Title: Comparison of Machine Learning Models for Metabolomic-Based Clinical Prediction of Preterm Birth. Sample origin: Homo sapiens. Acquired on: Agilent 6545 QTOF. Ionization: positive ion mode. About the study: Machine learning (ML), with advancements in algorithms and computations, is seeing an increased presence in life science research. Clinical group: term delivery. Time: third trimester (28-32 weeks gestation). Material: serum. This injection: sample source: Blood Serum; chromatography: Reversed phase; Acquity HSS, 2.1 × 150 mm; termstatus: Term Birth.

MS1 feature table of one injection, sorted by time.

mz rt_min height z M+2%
210.065 5.21 8.0e2 - -
406.215 5.21 4.6e2 - -
150.091 5.21 3.9e2 - -
135.044 5.21 3.3e2 - -
317.192 5.22 5.5e2 - -
240.091 5.24 3.7e2 - -
123.057 5.24 3.1e2 - -
291.111 5.25 3.5e2 - -
269.136 5.25 3.7e2 - -
193.997 5.26 3.3e2 - -
283.114 5.26 4.0e2 - -
255.119 5.26 3.5e2 - -
731.757 5.26 3.2e2 - -
710.777 5.27 4.6e2 - -
243.119 5.27 3.3e2 - -
279.119 5.27 2.9e2 - -
208.130 5.28 5.0e2 - -
321.130 5.29 4.3e2 - -
231.158 5.30 3.7e2 - -
356.881 5.30 3.4e2 - -
343.171 5.30 3.8e2 - -
329.155 5.31 4.5e2 - -
261.109 5.32 6.6e2 - -
209.114 5.32 3.8e2 - -
479.281 5.33 6.1e2 - -
223.093 5.34 4.3e2 - -
122.096 5.34 3.3e2 - -
450.241 5.34 2.6e2 - -
231.023 5.35 4.8e2 - -
146.980 5.35 3.5e2 - -
221.114 5.35 2.9e2 - -
192.942 5.36 2.9e2 - -
227.125 5.36 8.1e2 - -
231.907 5.36 3.4e2 - -
215.065 5.38 4.9e2 - -
115.962 5.39 3.4e2 - -
218.211 5.40 7.8e2 - -
285.129 5.41 4.8e2 - -
257.135 5.41 3.2e2 - -
619.750 5.42 7.7e2 2 -
